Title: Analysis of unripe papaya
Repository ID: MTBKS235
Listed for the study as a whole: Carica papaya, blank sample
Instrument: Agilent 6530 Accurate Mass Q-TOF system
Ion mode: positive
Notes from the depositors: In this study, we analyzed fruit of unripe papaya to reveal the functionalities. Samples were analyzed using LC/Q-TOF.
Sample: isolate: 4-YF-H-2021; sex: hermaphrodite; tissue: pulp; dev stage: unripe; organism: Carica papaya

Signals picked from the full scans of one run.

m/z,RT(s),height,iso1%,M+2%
130.966,203,1.6e3,-,-
168.050,203,2.8e3,-,-
151.948,204,1.4e3,-,-
128.951,204,1.5e3,-,-
128.955,204,1.2e3,-,-
182.981,205,1.5e3,-,-
266.121,206,1.3e3,-,-
143.000,206,2.1e3,-,-
203.001,206,1.5e3,-,-
143.003,206,2.3e3,-,-
182.974,206,1.5e3,-,-
294.151,207,1.3e3,-,-
152.034,208,1.3e3,-,-
203.050,209,2.5e3,-,-
130.968,209,1.5e3,-,-
182.976,209,1.3e3,-,-
153.948,209,1.3e3,-,-
202.996,210,1.4e3,-,-
249.043,211,1.6e3,-,-
248.109,213,1.3e3,-,-
158.001,214,2.2e3,-,-
249.042,216,1.5e3,-,-
202.996,216,1.3e3,-,-
128.028,217,1.2e3,-,-
182.977,217,1.7e3,-,-
249.044,218,1.3e3,-,-
128.951,219,1.6e3,-,-
175.975,219,1.3e3,-,-
273.185,219,1.3e3,-,-
182.981,221,1.5e3,-,-
271.135,222,1.8e3,-,-
145.049,223,1.6e3,-,-
128.953,223,1.6e3,-,-
145.047,223,1.7e3,-,-
271.134,224,2.3e3,-,-
128.025,225,1.3e3,-,-
252.120,226,3.2e3,-,-
202.996,226,1.2e3,-,-
202.999,228,1.5e3,-,-
153.033,229,1.2e3,-,-
182.978,229,1.6e3,-,-
128.952,230,1.3e3,-,-
116.069,230,1.4e3,-,-
129.019,231,1.4e3,-,-
145.049,232,1.5e3,-,-
153.948,232,1.2e3,-,-
122.963,234,2.1e3,-,-
223.070,234,1.6e3,-,-
129.020,235,1.2e3,-,-
303.068,236,1.7e3,-,-
128.024,236,1.2e3,-,-
145.047,237,1.7e3,-,-
182.975,237,1.6e3,-,-
249.045,237,1.4e3,-,-
223.987,238,1.3e3,-,-
153.948,240,1.3e3,-,-
180.085,240,2.3e3,-,-
152.035,241,1.4e3,-,-
158.000,241,2.2e3,-,-
180.135,241,2.1e3,-,-
175.974,244,1.3e3,-,-
152.035,245,1.4e3,-,-
149.952,246,3.3e3,-,-
130.085,249,1.3e3,-,-
143.000,249,2.7e3,-,-
303.068,255,1.9e3,-,-
182.976,255,1.6e3,-,-
128.025,255,1.2e3,-,-
129.020,257,1.5e3,-,-
182.978,258,1.4e3,-,-
145.047,258,1.6e3,-,-
434.119,259,1.3e3,-,-
153.948,259,1.3e3,-,-
153.949,262,1.6e3,-,-
182.975,263,1.5e3,-,-
128.025,265,1.5e3,-,-
203.050,265,2.1e3,-,-
182.979,265,1.7e3,-,-
153.947,266,1.2e3,-,-
186.957,267,1.3e3,-,-
152.035,269,1.4e3,-,-
198.095,271,1.9e3,-,-
182.976,275,1.6e3,-,-
329.139,277,3.1e3,-,-
153.947,277,1.2e3,-,-
203.050,279,2.2e3,-,-
158.000,279,2.0e3,-,-
128.950,281,1.4e3,-,-
182.984,285,1.9e3,-,-
273.186,286,2.9e3,-,-
223.987,286,1.5e3,-,-
185.063,287,1.2e3,-,-
182.978,288,1.6e3,-,-
175.975,288,1.4e3,-,-
96.960,288,1.7e3,-,-
152.035,289,1.4e3,-,-
153.946,291,1.3e3,-,-
182.978,292,1.6e3,-,-
151.948,293,2.1e3,-,-
130.965,295,1.9e3,-,-
